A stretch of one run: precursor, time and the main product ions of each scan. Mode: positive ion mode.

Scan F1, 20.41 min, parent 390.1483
284.074 100
275.065 70
293.077 67
199.021 64
153.089 33
194.133 21
193.122 19
152.987 19
263.051 19
151.073 18
187.011 18
214.064 18
346.892 16
232.996 14
141.016 14
262.079 14
195.143 13
205.024 13
364.907 12
196.013 12
98.978 12
351.862 11

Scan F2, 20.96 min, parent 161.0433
130.064 100
161.044 76
124.973 73
133.978 67
152.034 63
143.033 57
156.013 55
106.962 45
142.987 43
134.947 42
117.058 41
132.081 39
112.005 37
115.057 35
134.025 29
117.073 28
136.950 28
149.049 26
131.071 25
97.965 25
137.995 25
145.952 24

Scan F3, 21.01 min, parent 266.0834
130.065 100
241.064 72
188.073 46
230.050 35
212.035 30
266.082 29
159.092 29
97.992 21
259.076 20
242.074 19
187.083 17
170.060 16
231.044 15
237.068 15
174.023 15
132.079 14
131.065 14
205.105 13
248.068 13
249.093 13
147.077 13
235.014 13

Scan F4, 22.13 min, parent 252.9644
234.951 100
216.940 79
198.932 58
158.932 18
235.946 16
194.905 15
212.921 14
236.950 14
239.935 13
136.950 12
217.932 12
196.913 12
214.911 11
180.918 10
220.045 9
199.931 9
232.924 9
221.923 9
219.938 9
230.932 9
200.929 9
182.905 8

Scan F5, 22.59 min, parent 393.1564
393.152 100
199.021 92
217.120 28
354.888 21
181.008 17
377.915 12
178.013 12
336.865 12
200.022 11
261.946 11
384.209 10
299.908 9
349.982 9
194.120 9
201.027 9
178.143 9
302.675 8
321.373 8
269.100 8
346.871 8
351.363 8
351.867 8

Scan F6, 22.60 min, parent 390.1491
199.019 100
293.080 75
217.123 52
158.988 33
275.071 33
284.069 33
196.013 32
346.891 28
141.014 27
302.133 27
214.058 27
329.882 23
349.993 23
350.870 21
145.004 21
214.989 21
336.920 19
196.978 19
151.074 18
200.941 18
365.188 18
246.928 17

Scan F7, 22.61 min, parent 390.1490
275.068 100
199.020 85
284.074 80
293.077 69
217.124 60
141.016 46
302.123 43
187.006 42
179.105 37
153.091 35
346.905 30
302.088 27
359.877 24
214.069 23
205.065 23
311.112 23
111.040 22
214.983 22
165.013 22
193.117 22
214.110 21
97.024 19

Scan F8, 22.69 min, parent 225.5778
214.070 100
223.072 50
126.970 23
163.116 20
149.098 17
205.062 16
166.958 15
193.128 14
217.057 12
184.047 12
184.969 12
110.977 11
174.063 11
207.978 11
175.115 10
215.077 10
150.094 9
156.976 9
203.937 9
165.061 9
128.985 8
177.131 8

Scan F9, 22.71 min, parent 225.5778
214.067 100
223.075 85
205.064 69
166.959 36
149.094 20
199.038 18
184.966 18
138.965 15
209.045 15
175.051 14
161.101 14
215.074 14
196.053 13
152.988 13
213.064 13
97.029 12
173.025 12
115.051 12
185.975 12
195.142 11
207.043 11
147.080 11

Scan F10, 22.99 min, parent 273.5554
216.940 100
234.950 88
198.930 72
194.908 18
269.922 18
252.959 13
230.935 12
224.888 12
257.972 12
232.927 11
214.913 10
221.926 10
239.953 10
199.930 10
240.955 9
134.944 8
253.927 8
254.051 8
213.924 8
187.973 7
250.067 7
215.885 7

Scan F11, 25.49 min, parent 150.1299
150.126 100
135.103 83
134.097 21
120.083 11
136.102 10
122.093 9
134.942 8
124.986 7
88.953 6
110.975 6
121.092 5
94.064 4

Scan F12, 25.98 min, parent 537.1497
398.077 100
399.079 43
182.023 41
165.065 39
239.040 29
171.063 28
162.056 26
466.134 17
358.075 16
270.078 15
160.039 12
370.089 12
180.061 10
447.816 10
240.042 10
440.847 9
344.409 9
215.850 9
338.831 9
415.132 9
358.971 9
161.046 9

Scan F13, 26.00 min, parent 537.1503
398.078 100
182.023 48
165.063 32
239.043 17
399.082 14
171.059 13
160.040 11
350.102 11
270.087 11
71.908 10
456.292 9
466.113 9
369.864 8
242.086 8
498.180 8
385.983 7
492.829 7
446.485 7
211.126 7
387.088 7
417.485 7
520.541 7

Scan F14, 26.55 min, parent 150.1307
135.105 100
150.127 89
134.096 41
106.963 15
134.943 14
116.932 12
136.108 12
120.078 11
81.017 8
121.080 8
97.957 7
107.074 6

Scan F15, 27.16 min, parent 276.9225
234.952 100
216.942 47
198.929 43
199.934 16
252.964 15
257.969 15
235.947 13
236.948 12
269.926 11
218.938 9
180.947 9
230.925 8
221.915 8
258.963 8
224.923 8
224.958 8
210.907 8
230.005 7
252.918 7
259.905 7
194.909 7
176.895 6

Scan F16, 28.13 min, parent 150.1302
135.103 100
150.128 94
134.096 17
134.941 16
120.078 15
130.009 10
106.990 9
115.970 8
133.979 7
124.907 7
116.931 6
121.085 6
128.023 6
136.106 5
106.071 5

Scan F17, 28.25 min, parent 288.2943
106.086 100
193.951 70
182.938 57
205.024 54
270.291 54
250.924 49
144.963 40
230.947 39
270.953 39
226.908 38
180.953 36
184.934 36
235.934 35
257.935 34
235.897 33
213.944 32
240.935 32
163.966 31
246.932 26
244.940 24
234.952 24
241.038 22

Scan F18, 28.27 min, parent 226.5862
215.075 100
206.072 51
197.067 12
107.049 11
110.977 8
184.969 8
175.068 8
198.083 7
135.075 7
177.064 7
217.070 7
174.059 6
205.048 6
163.113 6
215.024 5
154.993 5
105.074 5
207.984 5
201.057 5
192.066 4
209.056 4
217.937 4

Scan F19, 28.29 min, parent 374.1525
276.076 100
199.020 68
267.072 43
285.080 39
215.076 39
141.019 23
170.998 18
205.016 18
233.000 16
305.104 16
175.010 15
187.010 14
206.070 14
354.881 13
263.078 13
319.160 12
98.971 12
153.013 12
189.002 12
277.076 11
196.014 11
247.064 10

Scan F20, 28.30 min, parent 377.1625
199.022 100
181.009 14
196.010 13
163.002 11
187.006 10
175.004 9
141.020 8
306.114 8
152.988 8
287.088 8
98.976 8
267.075 8
276.077 7
156.009 7
283.086 7
110.975 6
197.017 6
188.009 6
375.095 6
170.997 6
206.070 6
133.067 6

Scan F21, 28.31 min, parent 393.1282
276.076 100
285.085 57
267.068 55
126.973 21
138.968 18
196.012 18
110.979 17
264.075 16
98.972 16
152.986 15
206.076 15
245.077 15
273.045 14
263.083 13
143.023 13
167.003 12
171.001 11
251.097 11
336.871 11
107.002 10
233.072 10
236.070 10

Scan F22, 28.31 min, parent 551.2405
285.082 100
276.076 54
374.148 36
294.088 26
215.076 25
286.081 16
267.071 15
264.074 12
197.066 10
287.083 10
141.019 10
284.029 10
170.996 10
187.005 10
375.152 9
365.140 8
152.989 8
206.070 7
245.069 7
232.998 7
373.091 7
215.112 7

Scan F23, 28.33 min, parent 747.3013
569.153 100
570.204 59
402.123 45
232.997 45
393.121 42
214.986 29
481.136 29
747.291 29
482.145 27
571.203 27
275.002 21
330.998 21
349.013 16
551.139 16
479.110 16
411.133 15
186.988 14
552.166 14
303.000 14
511.523 14
170.999 14
570.715 14

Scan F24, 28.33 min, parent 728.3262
374.149 100
377.157 81
276.076 51
285.082 38
374.652 28
373.099 27
462.164 24
199.021 23
267.070 18
375.152 16
378.158 16
187.009 14
196.015 14
215.077 9
141.021 8
463.170 7
294.084 7
255.052 6
551.228 6
462.668 6
264.075 6
393.122 6

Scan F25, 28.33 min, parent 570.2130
402.129 100
393.118 47
481.144 18
371.059 16
304.061 15
403.130 14
179.140 14
243.053 13
183.988 12
313.062 12
273.056 12
392.057 12
370.938 12
174.994 12
252.041 11
394.132 11
221.049 10
351.068 10
374.949 10
226.051 10
196.967 10
292.953 10

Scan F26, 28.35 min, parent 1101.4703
747.292 100
391.019 53
569.152 52
402.125 47
393.117 46
551.138 46
748.292 36
331.000 36
747.786 36
509.125 29
479.121 28
570.170 28
749.287 25
392.061 19
571.173 17
275.006 17
453.143 17
371.065 16
747.412 16
749.333 15
510.143 12
482.151 12

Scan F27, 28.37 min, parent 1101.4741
747.287 100
402.128 92
569.150 57
748.291 51
391.020 50
393.124 48
481.139 39
1101.468 35
551.139 34
570.158 28
411.131 27
749.288 23
924.336 23
373.009 22
403.123 22
394.122 22
509.137 22
330.995 21
747.794 18
924.354 17
214.979 17
349.008 16

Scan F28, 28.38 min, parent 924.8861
922.005 100
923.018 25
393.122 11
570.206 10
402.126 9
570.705 7
747.291 6
571.185 5
747.787 5
748.301 4
313.061 4
350.124 3
394.116 3
371.103 3
392.069 3
384.122 3
282.051 3
658.248 3
659.202 3
481.150 3
790.006 3
401.069 2

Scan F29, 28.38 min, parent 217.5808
215.075 100
206.071 38
197.065 24
110.973 21
135.080 21
185.037 17
163.112 15
184.075 15
173.027 14
175.107 14
177.127 11
107.046 10
133.101 10
175.010 10
203.068 10
131.046 10
202.072 10
121.062 10
109.982 9
194.050 9
163.059 8
115.062 8

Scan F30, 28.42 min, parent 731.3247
377.157 100
374.149 83
285.081 62
199.022 52
374.651 32
378.154 25
294.087 24
276.077 22
284.029 17
206.072 16
462.157 15
375.153 14
267.070 14
196.014 13
379.164 13
141.018 11
264.076 11
215.077 11
375.110 10
373.100 9
163.000 9
393.117 9

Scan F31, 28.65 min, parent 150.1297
135.104 100
150.130 64
134.096 27
136.102 15
134.940 11
120.083 9
107.071 8
121.089 7
116.932 7
133.071 6
148.026 6
93.075 6
89.951 6
117.073 6
97.955 6
115.969 5
133.976 5
124.971 5

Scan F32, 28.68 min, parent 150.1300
135.104 100
150.128 54
134.095 25
120.085 15
107.074 12
116.930 11
134.942 10
133.978 8
128.051 8
97.959 7
134.984 7
93.074 7
130.006 7
136.108 5
132.078 5

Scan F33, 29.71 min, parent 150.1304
150.127 100
135.105 92
134.098 16
116.934 13
130.019 12
121.092 11
145.135 11
136.105 10
134.939 8
136.001 7
120.082 7
124.976 7
106.962 7
133.981 5

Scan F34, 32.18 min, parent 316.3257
316.321 100
106.085 11
249.902 5
268.900 3
204.882 3
107.086 3
298.312 3
233.910 2
228.262 2
176.887 2
258.910 2
277.878 2
174.032 2
180.101 2
276.916 2
231.886 2
260.924 2
267.911 2
290.894 2
230.922 2
259.910 2
299.898 2

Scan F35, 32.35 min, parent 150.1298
135.104 100
150.128 60
134.097 25
116.926 8
122.096 6
107.073 5
136.107 5
134.942 4
125.990 4
105.070 4
133.983 4
120.084 3
130.003 3
137.964 3
105.954 3
97.956 3
121.089 3
148.114 2
134.906 2

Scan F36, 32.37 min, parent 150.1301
150.128 100
135.104 90
134.094 37
134.941 24
136.108 15
116.933 14
121.088 11
120.081 10
107.080 7
134.976 7
134.041 6
110.005 6
106.071 6
105.051 6
115.971 5
130.015 5
133.981 5

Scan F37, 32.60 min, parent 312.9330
298.318 100
276.907 93
284.905 47
283.903 43
251.910 38
258.902 36
272.294 36
291.908 31
298.238 30
294.918 27
306.918 27
307.933 26
263.882 25
87.078 25
225.910 25
264.900 21
292.903 20
308.901 18
278.901 17

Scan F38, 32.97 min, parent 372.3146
372.310 100
354.884 26
336.868 12
337.905 9
272.896 9
313.242 9
336.878 9
235.073 8
320.306 8
310.884 8
275.853 7
318.868 7
272.870 7
311.333 7
346.848 7
347.911 7
248.858 7
268.868 7
323.855 7
342.367 7
361.884 7
309.879 7

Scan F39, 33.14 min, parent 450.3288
414.302 100
415.301 27
432.320 21
322.256 11
215.180 11
433.311 10
198.115 10
217.159 9
339.271 9
107.084 9
239.180 9
172.094 8
254.201 8
414.855 8
158.082 7
321.256 7
124.040 6
429.066 6
159.115 6
339.889 6
442.801 6
375.805 6

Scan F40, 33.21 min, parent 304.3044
215.896 100
212.237 98
200.885 62
91.050 55
213.244 52
263.901 50
210.872 43
259.046 43
260.911 38
238.882 37
271.754 37
289.212 37
227.880 27

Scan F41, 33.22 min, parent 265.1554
254.142 100
245.141 59
113.984 44
203.918 36
161.145 36
245.938 31
245.230 28
131.990 28
135.113 27
236.908 26
200.870 26
206.893 26
219.124 26
244.735 25
180.087 24
205.123 24
168.080 24
187.918 24
91.055 23
245.171 23
251.937 23
115.987 23

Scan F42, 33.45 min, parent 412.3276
320.259 100
321.257 51
343.201 28
91.056 25
233.188 22
300.191 22
332.859 20
369.878 16
51.961 15
344.198 15
300.857 14
116.105 14
370.891 12
402.963 12
187.147 11
263.274 11
350.861 11
105.067 11
321.213 11
365.151 11
378.182 11
388.873 11

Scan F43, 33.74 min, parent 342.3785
186.221 100
184.207 62
290.891 40
290.009 37
316.900 37
309.908 35
317.898 35
309.882 34
258.941 34
284.868 32
298.912 32
329.892 32
193.120 30
288.882 29
307.912 29
314.882 28
203.209 27
202.215 27
300.886 27
304.883 24
185.206 22
297.896 22

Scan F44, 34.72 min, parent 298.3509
298.348 100
186.221 23
158.192 22
214.919 17
230.932 11
240.890 9
212.917 9
170.931 6
158.923 6
162.118 6
263.884 6
170.880 5
296.035 5
140.917 5
285.246 5
288.884 5
278.907 5
186.926 5
194.904 5
156.177 5
250.931 4
269.910 4

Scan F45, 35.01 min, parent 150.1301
135.105 100
150.128 68
134.094 23
136.107 15
120.081 14
148.117 5
116.935 5
110.030 4
66.952 4
134.937 3
118.071 3
121.078 3
130.011 3
106.060 3
119.072 3
107.067 3

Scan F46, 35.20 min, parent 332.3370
119.086 100
103.053 17
212.238 16
272.895 12
115.075 10
291.908 9
305.881 9
254.871 8
269.917 8
288.013 8
120.088 7
288.891 6
281.899 6
312.932 6
253.179 6
280.902 6
279.880 6
301.885 6
317.937 6
330.330 5
285.898 5
297.888 5

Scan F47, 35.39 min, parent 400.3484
205.927 100
144.104 98
338.852 88
341.278 88
361.196 77
336.882 74
351.424 71
337.201 70
322.348 68
319.385 67
254.872 66
248.861 65
303.017 65
344.316 63
354.337 62
186.086 61
214.881 60
318.345 60
339.204 59
357.865 54
364.868 52
311.928 49

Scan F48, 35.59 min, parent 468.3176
184.073 100
185.075 11
445.508 8
449.963 8
360.392 8
322.894 8
421.856 7
446.852 7
450.306 6
360.863 6
447.847 6
430.854 6
124.997 5
428.853 5
104.104 5
410.835 5

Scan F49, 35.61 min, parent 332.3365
240.270 100
91.051 27
299.897 23
119.089 18
272.891 18
241.275 17
329.884 16
276.902 16
294.916 15
298.908 13
175.894 13
255.890 12
274.894 12
281.895 12
263.884 12
216.973 12
245.883 11
254.887 11
216.871 11
258.893 11
290.902 11
291.905 11

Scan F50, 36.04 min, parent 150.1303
150.127 100
135.106 84
134.097 37
120.078 12
136.103 12
134.939 11
128.026 10
82.982 7
148.105 6
108.905 6
108.083 6
110.010 5

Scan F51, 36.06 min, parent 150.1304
135.104 100
150.128 61
134.096 20
120.083 10
136.104 7
121.091 7
116.934 5
122.091 4
134.941 4
110.981 3
132.081 3
94.067 3
148.111 2
108.904 2

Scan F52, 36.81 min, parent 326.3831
186.221 100
184.207 37
187.224 16
271.924 13
292.021 12
296.841 12
256.896 12
299.891 11
261.862 11
249.909 11
252.875 11
300.187 11
302.900 11
263.900 11
283.347 10
190.067 10

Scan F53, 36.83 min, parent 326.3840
186.222 100
187.225 9
184.205 7
185.207 2

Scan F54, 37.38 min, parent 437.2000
416.849 100
332.866 83
284.870 76
342.845 76
359.903 76
360.871 72
396.884 72
320.883 70
413.059 70
353.413 69
323.386 68
388.963 68
387.890 66
360.656 64
374.899 64
241.103 63
314.843 63
378.846 63
315.842 52
379.869 44
310.888 43
350.884 42

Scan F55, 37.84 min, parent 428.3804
144.102 100
369.303 40
263.881 37
338.896 36
267.275 35
319.872 35
96.085 34
262.913 34
406.848 34
303.860 33
232.941 32
240.018 32
356.830 32
341.849 32
345.353 31
151.024 29
386.870 29
254.886 28
129.076 28
385.270 28
368.865 27
204.905 27

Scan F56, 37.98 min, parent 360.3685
268.299 100
91.054 74
269.304 57
327.876 29
297.899 27
317.898 26
298.890 23
269.926 22
207.808 21
345.123 19
182.915 19
289.171 18
292.913 17
323.065 17
336.877 17
273.914 17
323.373 17
328.318 17
104.107 16
280.853 16
302.897 16
262.919 16

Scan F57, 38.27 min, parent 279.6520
240.099 100
184.074 45
180.952 19
104.106 17
125.000 17
112.994 16
118.921 14
162.947 14
110.974 12
181.030 12
196.910 12
241.099 11
154.948 10
198.965 10
249.077 10
147.172 9
266.214 8
218.962 8
250.111 8
222.928 8
136.927 8
195.940 8

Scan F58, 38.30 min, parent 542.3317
146.983 100
498.486 86
337.269 72
483.254 71
499.495 59
509.997 50
483.247 48
508.007 48
539.808 48
539.312 45
507.499 42
338.271 41
433.467 39
424.847 39
540.433 35
489.488 34
263.239 33
454.910 33
351.110 32
265.935 31
109.103 30
350.891 30

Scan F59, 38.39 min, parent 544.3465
184.073 100
498.498 16
125.001 16
185.074 13
146.984 13
507.496 12
542.323 10
337.282 7
498.990 7
392.809 6
359.867 5
480.480 4
526.323 4
500.004 4
451.476 4
369.388 4
428.850 4
397.423 3
433.962 3
120.086 3
507.776 3
207.170 3

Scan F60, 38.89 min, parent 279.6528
184.076 100
240.098 46
112.992 44
125.001 43
104.107 38
136.933 34
166.059 29
210.971 27
180.960 25
271.145 25
135.920 24
118.924 23
139.030 22
113.998 21
163.949 21
242.930 19
226.014 19
134.937 18
184.941 17
162.948 17
149.032 17
199.934 17

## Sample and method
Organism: Homo sapiens
Mass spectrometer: maXis
Study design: Metabolomics of human cystic fibrosis lung tissue samples analysed by mass spectrometry.
This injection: material: lung tissue; clinical group: cystic fibrosis; method: maXis instrument
Data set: CysticFibrosis LungTissue
